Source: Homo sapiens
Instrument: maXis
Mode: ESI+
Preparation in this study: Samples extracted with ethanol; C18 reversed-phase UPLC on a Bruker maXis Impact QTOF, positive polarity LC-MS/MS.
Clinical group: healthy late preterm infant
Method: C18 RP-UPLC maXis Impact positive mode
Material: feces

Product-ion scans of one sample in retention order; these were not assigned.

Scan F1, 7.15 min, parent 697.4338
strong (>30%): 697.4333
weak (<5%): 89.0628 121.0673 133.0896 144.0820 166.0970 177.1176 261.2280 305.2563 337.1145 379.1608 380.1638 694.4918 695.4615

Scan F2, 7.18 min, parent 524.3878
strong (>30%): 184.0796 521.3261
medium (5-30%): 104.1107 125.0040 133.0912 185.0820 341.3163 342.3202 522.3298 524.3887
weak (<5%): 86.1004 506.3745

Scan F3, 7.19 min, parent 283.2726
strong (>30%): 69.0737 81.0732 83.0889 93.0735 95.0890 97.0686 97.1050 107.0896 109.1046 111.0842 121.1054 135.1212 139.1163 149.1377

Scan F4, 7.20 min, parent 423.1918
strong (>30%): 301.1516 420.2949 423.1918
medium (5-30%): 302.1539 339.2310 357.2423 421.2960
weak (<5%): 105.0368 162.9853 180.9955 371.2274 375.2542

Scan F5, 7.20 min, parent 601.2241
strong (>30%): 601.2241
medium (5-30%): 233.0861 265.2615 283.2724 381.1070 479.1834
weak (<5%): 133.0898 153.1327 234.0904 247.2497 284.2752 382.1097 480.1876 599.3737

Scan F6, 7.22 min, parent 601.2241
strong (>30%): 601.2241
medium (5-30%): 233.0858 381.1066 479.1825
weak (<5%): 133.0907 234.0899 247.2498 261.1169 265.2604 283.2723 382.1099 421.1398 480.1876 599.3762

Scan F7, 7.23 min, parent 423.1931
strong (>30%): 301.1504 420.2938 423.1937
medium (5-30%): 85.1059 105.0364 153.0002 162.9869 180.9939 302.1566 303.1955 339.2321 357.2426 421.2908
weak (<5%): 85.0327

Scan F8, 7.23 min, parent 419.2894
strong (>30%): 419.2899
medium (5-30%): 105.0370 163.0811
weak (<5%): 133.0919 141.0259 142.0658 169.0164 187.0309 197.0176 293.1476 301.1516 303.1912 335.2052 371.2202

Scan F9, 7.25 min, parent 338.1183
strong (>30%): 105.0370 149.0646 163.0329 207.0623 233.0780 251.0856 303.1845 318.2245 338.1228
medium (5-30%): 157.1321 207.0362 212.9947

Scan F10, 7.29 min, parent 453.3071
strong (>30%): 450.2982 450.8022 453.3063
medium (5-30%): 89.0620 133.0898 151.0818 177.1172 223.0677 233.0762 251.0602 251.0837 321.1329 428.7871 451.3052

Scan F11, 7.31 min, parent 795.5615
strong (>30%): 795.5626
weak (<5%): 89.0629 133.0899 177.1154 264.2758 265.2792 477.2563 478.2636 518.5023 536.5121 698.5690 792.4903 792.6160 793.4948

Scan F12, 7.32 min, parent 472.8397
strong (>30%): 89.0620 133.0897 177.1156 205.0534 223.0657 251.0627 261.1165 318.2170 333.1925 471.3361
medium (5-30%): 121.0687 151.0782 239.0604 470.2992

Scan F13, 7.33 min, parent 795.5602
strong (>30%): 795.5609
weak (<5%): 89.0622 133.0885 264.2745 265.2740 477.2534 478.2597 479.2675 518.5071 536.5121 698.5750 792.4913 793.4886

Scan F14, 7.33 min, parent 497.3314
strong (>30%): 497.3305
medium (5-30%): 89.0633 133.0875 494.3202 494.8248 495.3262
weak (<5%): 85.1047 144.0802 166.0939 177.1156 311.1933 334.1037 472.3064 495.8228

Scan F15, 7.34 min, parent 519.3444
strong (>30%): 517.3810 519.3432
medium (5-30%): 89.0625 133.0888 516.3373 516.8371

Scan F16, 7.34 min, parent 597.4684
strong (>30%): 89.0625 133.0893 177.1160
medium (5-30%): 85.1037 121.0694 134.0915 149.0980 221.1427 233.0827 341.3137 381.0992 415.2567 595.3920 595.8690

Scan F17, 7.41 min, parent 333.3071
strong (>30%): 105.0364 149.0625
medium (5-30%): 150.0669

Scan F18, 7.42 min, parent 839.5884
strong (>30%): 839.5880
medium (5-30%): 501.2682
weak (<5%): 89.0631 133.0891 134.0926 177.1170 502.2725 835.6431 836.6352 837.5772 837.6476

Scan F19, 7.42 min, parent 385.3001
strong (>30%): 385.2997
medium (5-30%): 207.0571 233.0740 251.0824 277.0974 362.2422
weak (<5%): 181.0437 189.0455 205.0937 225.0801 247.0852 271.1349 362.7415 365.1555

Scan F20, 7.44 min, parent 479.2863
strong (>30%): 137.0025 219.0093
medium (5-30%): 133.0896 147.0237 191.0145 193.0650 200.9983 220.0129 237.0203 275.0733 293.0845 349.1477 477.3271
weak (<5%): 89.0620

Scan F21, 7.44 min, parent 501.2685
strong (>30%): 501.2695
medium (5-30%): 215.0498 345.1499 371.1296 399.1976 401.2146 427.1930 445.2046 446.2121 498.3308
weak (<5%): 233.0615 343.1327 372.1325 389.1394

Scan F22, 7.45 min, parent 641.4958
strong (>30%): 325.2051 337.1115
medium (5-30%): 89.0616 133.0888 326.2081 338.1140
weak (<5%): 177.1159

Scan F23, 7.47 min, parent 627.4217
strong (>30%): 325.2052
medium (5-30%): 326.2083 624.0466

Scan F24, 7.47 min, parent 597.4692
strong (>30%): 89.0625 133.0886 177.1158
medium (5-30%): 85.1045 127.1516 134.0912 302.0794 315.2968 384.2542 384.7574 414.1994 415.2621 595.2619 595.3591

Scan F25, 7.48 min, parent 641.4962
strong (>30%): 133.0887 325.2050 337.1113
medium (5-30%): 89.0629 177.1158 183.2145 326.2069 338.1139 428.2787
weak (<5%): 87.0475 117.0936 358.1406

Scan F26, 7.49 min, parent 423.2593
strong (>30%): 152.9982 162.9827 180.9935
medium (5-30%): 134.9872 199.0045
weak (<5%): 181.9972 237.0572

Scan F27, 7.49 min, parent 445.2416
strong (>30%): 179.0715 315.1035 389.1776 443.3436 445.2416
medium (5-30%): 177.0323 259.0397 287.1079 333.1140 343.1722 371.1674 390.1817
weak (<5%): 277.0506 316.1067

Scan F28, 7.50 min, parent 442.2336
strong (>30%): 179.0716 180.9936 259.0397 315.1032 333.1140 389.1782
medium (5-30%): 152.9989 162.9822 177.0319 277.0495 287.1076 343.1722 371.1671 390.1816

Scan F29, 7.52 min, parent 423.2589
strong (>30%): 152.9979 162.9826 180.9933
medium (5-30%): 134.9870 199.0040
weak (<5%): 181.9967 237.0573

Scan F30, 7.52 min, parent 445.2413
strong (>30%): 443.3434 445.2418
medium (5-30%): 179.0715 259.0394 315.1028 333.1137 389.1782

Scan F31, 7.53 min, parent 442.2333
strong (>30%): 179.0714 180.9936 259.0390 315.1028 333.1142 389.1776
medium (5-30%): 152.9987 177.0320 277.0503 287.1071 343.1703 345.1883 371.1655 390.1823

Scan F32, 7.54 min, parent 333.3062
strong (>30%): 149.0630
medium (5-30%): 89.0629 105.0366 150.0655 240.2733
weak (<5%): 215.0269

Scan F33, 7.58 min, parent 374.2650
strong (>30%): 131.0037 149.0155 167.0266 337.2097
medium (5-30%): 81.0736 95.0870 112.0312 149.0622 197.1226 206.1268 223.0561 319.2025 338.2141 355.2225

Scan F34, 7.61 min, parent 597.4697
strong (>30%): 595.2616
medium (5-30%): 89.0622 133.0891 177.1154 375.1483 376.1498 473.2250
weak (<5%): 261.1130

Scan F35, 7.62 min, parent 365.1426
strong (>30%): 365.1417
medium (5-30%): 105.0360
weak (<5%): 215.0296 243.1024 337.2116

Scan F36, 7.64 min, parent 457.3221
strong (>30%): 457.3263
medium (5-30%): 207.1767 229.1619 233.1579 335.1704 337.2122
weak (<5%): 149.0624 154.0885 189.1696 225.0787 399.3158 400.3157 437.3533 455.3529

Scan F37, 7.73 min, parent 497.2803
strong (>30%): 497.2799
medium (5-30%): 395.2128 441.2158
weak (<5%): 89.0604 293.1434 303.1889 337.1144 367.1405 367.2172 385.1579 396.2173 423.2080 441.1583 442.2173

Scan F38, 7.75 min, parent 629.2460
strong (>30%): 409.1324 629.2458
medium (5-30%): 133.0890 261.1138 410.1356 507.2062
weak (<5%): 89.0612 163.0791 177.1126 262.1190 317.1844 335.1950 337.1103 508.2101

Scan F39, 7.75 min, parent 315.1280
strong (>30%): 105.0352 149.0625
medium (5-30%): 150.0650

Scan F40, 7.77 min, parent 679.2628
strong (>30%): 337.1101 365.1422 677.4925
medium (5-30%): 338.1152 366.1462

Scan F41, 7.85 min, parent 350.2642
strong (>30%): 112.0303 131.0036 149.0144 167.0260 223.0533 313.2096 331.2224
medium (5-30%): 93.0229 121.0344 231.1494 295.2027 314.2168 332.2269
weak (<5%): 95.0875

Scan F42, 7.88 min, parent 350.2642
strong (>30%): 112.0303 131.0036 149.0146 167.0241 223.0526 313.2073 331.2206
medium (5-30%): 85.1043 93.0231 99.0204 121.0349 231.1446 295.1970 332.2274

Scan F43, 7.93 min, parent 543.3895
strong (>30%): 89.0644 117.0937 133.0901 175.1358 233.1780 255.1610 313.2091 331.2183 337.1106 389.2535 447.3015 505.3406
medium (5-30%): 177.1178 503.3203

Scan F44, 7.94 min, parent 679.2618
strong (>30%): 337.1104 365.1416 677.4923
medium (5-30%): 338.1147 350.2642 350.7657 353.2706 366.1448
weak (<5%): 231.1481 351.2693

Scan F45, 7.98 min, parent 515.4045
strong (>30%): 223.0533 231.1470 331.2190 350.2622 350.7663
medium (5-30%): 112.0300 121.0368 149.0152 167.0247 313.2100 332.2249 387.2469 405.2591 515.3973

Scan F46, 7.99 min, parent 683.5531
strong (>30%): 350.2640 353.2719
medium (5-30%): 231.1481 337.1087 338.1121 350.7651 351.2658 354.2749 365.1422 366.1459 387.2499 681.4637
weak (<5%): 313.2766

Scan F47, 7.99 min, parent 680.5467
strong (>30%): 337.1098 350.2635 353.2712 365.1416
medium (5-30%): 231.1460 338.1125 350.7654 351.2662 354.2764 366.1453 677.4909 678.4951
weak (<5%): 367.1486

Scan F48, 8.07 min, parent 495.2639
strong (>30%): 439.2004 493.3361 495.2627
medium (5-30%): 383.1378 440.2055 441.2147
weak (<5%): 133.0873 251.0406

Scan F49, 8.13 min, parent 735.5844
strong (>30%): 184.0760 379.2875
medium (5-30%): 185.0791 376.2792 376.7810 380.2902

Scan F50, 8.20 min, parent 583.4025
strong (>30%): 583.4026
medium (5-30%): 580.3614 580.8602 581.3735
weak (<5%): 117.0922 149.0627 175.1337 233.1779 255.1616 389.2586 447.2920 505.3345 558.0256 581.8648

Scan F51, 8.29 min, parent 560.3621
strong (>30%): 309.2829 560.3632
medium (5-30%): 115.0773 310.2880 557.3568 558.3513
weak (<5%): 89.0616 97.0689 557.8585 558.8477

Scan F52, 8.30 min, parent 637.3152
strong (>30%): 393.0916 581.2509 637.3138
medium (5-30%): 147.1191 337.0283 394.0949 469.1231 525.1882 526.1904 582.2545 583.2557
weak (<5%): 239.0501

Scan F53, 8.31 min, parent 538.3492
strong (>30%): 309.2839 538.3491
medium (5-30%): 101.0630 109.1032 133.0883 264.2743 310.2867
weak (<5%): 536.8380

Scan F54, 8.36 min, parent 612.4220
strong (>30%): 612.4230
medium (5-30%): 609.3501
weak (<5%): 117.0959 155.0734 175.1364 180.9918 269.1417 315.1029 409.1317 505.3377 563.3900 609.4134 609.9091 610.3416

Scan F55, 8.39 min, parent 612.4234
strong (>30%): 612.4224
medium (5-30%): 609.3487
weak (<5%): 117.0917 175.1351 180.9919 313.2003 315.0931 389.1798 389.2534 447.2987 505.3381 561.2532 609.4106 610.3531

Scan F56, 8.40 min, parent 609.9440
strong (>30%): 117.0925 157.1253 175.1337 180.9931 233.1806 255.1588 389.2558 447.2944 505.3403 563.3783
medium (5-30%): 265.1219 313.2037 331.2161 607.4253

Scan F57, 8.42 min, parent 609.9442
strong (>30%): 99.0818 117.0933 157.1041 175.1357 180.9918 186.1263 233.1770 234.1821 371.2485 389.2544 390.2587 447.3003 505.3393 563.3755

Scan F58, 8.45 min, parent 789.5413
strong (>30%): 184.0762 789.5438
medium (5-30%): 310.2860 605.5533
weak (<5%): 185.0772 309.2844 311.2924 337.1096 551.3201 606.5615

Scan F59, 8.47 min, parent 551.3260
strong (>30%): 551.3240
medium (5-30%): 449.2588 451.2730 477.2510 549.3092
weak (<5%): 133.0865 225.0419 299.0659 337.1093 355.0763 495.2542 519.3110 549.3747

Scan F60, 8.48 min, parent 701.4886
strong (>30%): 701.4907
medium (5-30%): 184.0750
weak (<5%): 264.2701 309.2915 310.2848 311.2942 365.1417 566.5731 699.4693 699.5605

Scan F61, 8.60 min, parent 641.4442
strong (>30%): 641.4441
weak (<5%): 117.0919 157.1041 175.1349 233.1798 283.2631 313.2013 389.2597 447.2931 505.3463 563.3799 621.4247 638.4255 639.4157

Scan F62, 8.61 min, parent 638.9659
strong (>30%): 117.0926 157.1065 175.1356 233.1793 325.2009 389.2556 447.2990 505.3381 563.3877 621.4287
medium (5-30%): 115.0765 118.0943 157.1244 186.1250

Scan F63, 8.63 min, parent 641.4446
strong (>30%): 641.4438
weak (<5%): 117.0926 157.1056 175.1336 186.1245 233.1798 283.2727 331.2101 337.1089 389.2557 447.2996 505.3405 563.3859 621.4240

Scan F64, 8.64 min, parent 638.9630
strong (>30%): 115.0767 117.0940 157.1065 175.1354 186.1289 233.1784 303.1526 313.2050 331.2114 389.2577 447.2985 505.3442 563.3840 621.4188

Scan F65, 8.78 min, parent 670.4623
strong (>30%): 670.4647
weak (<5%): 117.0919 157.1008 175.1359 186.1251 233.1775 331.2122 365.1341 371.2466 389.2558 447.2997 448.2953 505.3339 667.5151

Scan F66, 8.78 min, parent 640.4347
strong (>30%): 640.4332
medium (5-30%): 638.3735
weak (<5%): 115.0757 337.1082 337.3157 637.5367

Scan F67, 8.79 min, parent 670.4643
strong (>30%): 670.4662
weak (<5%): 117.0933 157.1060 157.1266 175.1358 186.1264 233.1781 313.2032 389.2573 390.2588 447.2984 505.3394 563.3879 621.4229

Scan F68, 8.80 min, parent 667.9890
strong (>30%): 117.0939 157.1060 175.1340 233.1767 331.2131 389.2570 447.2996 505.3363 523.4760 524.4849 563.3836
medium (5-30%): 99.0839 186.1276 313.2010

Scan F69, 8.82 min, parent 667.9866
strong (>30%): 117.0933 175.1360 186.1273 233.1798 389.2557 447.2956 505.3459 524.4775 563.3831 621.4232
medium (5-30%): 157.1248 313.2041 506.3462 523.4785

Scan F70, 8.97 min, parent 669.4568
strong (>30%): 669.4557
medium (5-30%): 115.0750 631.1722 632.1733 666.7498
weak (<5%): 175.1352 311.2964 365.1431 563.3915 619.4081 650.6221 666.5121 667.0974 667.4310

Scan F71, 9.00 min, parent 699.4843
strong (>30%): 184.0753 699.4851
weak (<5%): 117.0922 175.1351 389.2537 447.3006

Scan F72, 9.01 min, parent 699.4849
strong (>30%): 184.0757 699.4852
weak (<5%): 117.0923 157.1053 175.1332 186.1272 331.2156 389.2547 447.2984 505.3369 563.3869 621.4214

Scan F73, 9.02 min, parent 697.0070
strong (>30%): 117.0922 157.1053 175.1354 186.1273 389.2538 447.2939 505.3384 563.3783 621.4216
medium (5-30%): 233.1776 313.2039 331.2128 371.2434 679.4619

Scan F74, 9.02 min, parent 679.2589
strong (>30%): 337.1077 365.1395
medium (5-30%): 117.0926 338.1104 366.1434

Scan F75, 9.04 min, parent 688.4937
strong (>30%): 99.0811 115.0771 117.0917 175.1343 233.1763 389.2539 447.2967 505.3378 563.3836 621.4247 679.4681
medium (5-30%): 157.1222 313.2025 331.2116

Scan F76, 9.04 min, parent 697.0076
strong (>30%): 117.0921 157.1060 157.1224 175.1340 186.1267 215.1473 233.1773 331.2121 389.2554 447.2968 505.3379 563.3801 621.4263 679.4622

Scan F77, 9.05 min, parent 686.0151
strong (>30%): 117.0920 175.1353 233.1763 389.2550 447.2984 505.3385 563.3824 621.4233 679.4739
medium (5-30%): 115.0762 157.1059 157.1246 313.2003 331.2123

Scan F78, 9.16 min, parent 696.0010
strong (>30%): 99.0793 115.0773 117.0906 175.1364 311.1913 389.2531 445.2769 447.2968 503.3174 505.3420 552.5435 621.4261 679.4687 693.4885

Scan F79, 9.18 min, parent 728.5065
strong (>30%): 184.0751 728.5065
medium (5-30%): 117.0921 725.5067 725.8466 726.1724
weak (<5%): 175.1347 389.2564 447.2996 505.3413 563.3845 621.4260 724.9780 726.5064

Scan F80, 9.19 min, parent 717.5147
strong (>30%): 117.0920 175.1346 184.0746
medium (5-30%): 99.0811 115.0774 157.1233 233.1736 331.2121 389.2540 447.2955 505.3428 563.3846 621.4243 679.4655

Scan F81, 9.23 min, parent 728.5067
strong (>30%): 728.5060
medium (5-30%): 184.0752
weak (<5%): 117.0929 157.1041 175.1337 389.2568 447.2971 505.3372 563.3791 621.4268 679.4656 725.5018 725.8381 726.1738

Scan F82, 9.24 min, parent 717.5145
strong (>30%): 117.0918 175.1348 184.0747 233.1771 313.2020 389.2543 447.2972 505.3404 563.3833 621.4241 679.4667
medium (5-30%): 115.0766 157.1242 331.2129

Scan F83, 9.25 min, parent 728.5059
strong (>30%): 728.5057
medium (5-30%): 184.0750
weak (<5%): 117.0920 157.1056 175.1347 186.1259 389.2539 447.2972 505.3400 563.3821 621.4239 679.4633 725.5042 725.8378

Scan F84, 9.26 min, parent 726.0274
strong (>30%): 115.0771 117.0928 157.1247 175.1335 186.1267 233.1763 337.1063 389.2549 447.2963 505.3384 563.3784 621.4256 679.4666 724.4716

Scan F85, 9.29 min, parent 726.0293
strong (>30%): 115.0758 117.0925 157.1221 175.1337 184.0754 233.1792 337.1052 389.2512 447.2966 505.3401 563.3812 564.3882 621.4285 679.4594

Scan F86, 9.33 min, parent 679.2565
strong (>30%): 337.1082 365.1393
medium (5-30%): 338.1088 366.1423 537.4941
weak (<5%): 538.4959

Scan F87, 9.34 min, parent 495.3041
strong (>30%): 495.3044
medium (5-30%): 494.5698 495.5760

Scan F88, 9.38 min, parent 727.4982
strong (>30%): 184.0757 725.5059 725.8400 727.4971
medium (5-30%): 115.0761 117.0920 337.1081 387.2376 447.2979 505.3425 563.3881 679.4669 724.3976 725.4159

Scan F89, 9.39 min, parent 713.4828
strong (>30%): 713.4802
medium (5-30%): 87.0447 117.0915 389.2553 563.3837
weak (<5%): 115.0767 157.1223 175.1357 184.0748 447.2943 505.3369 679.4615 690.4749 690.9798

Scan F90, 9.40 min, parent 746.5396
strong (>30%): 117.0930 157.1228 175.1347 184.0753 233.1770 389.2540 447.2930 505.3386 563.3834 621.4262
medium (5-30%): 115.0766 157.1055 679.4646 737.5081

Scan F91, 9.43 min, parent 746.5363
strong (>30%): 117.0922 157.1044 157.1248 175.1354 184.0744 186.1265 233.1770 389.2549 447.2969 505.3406 563.3809 621.4258 679.4655 737.5074
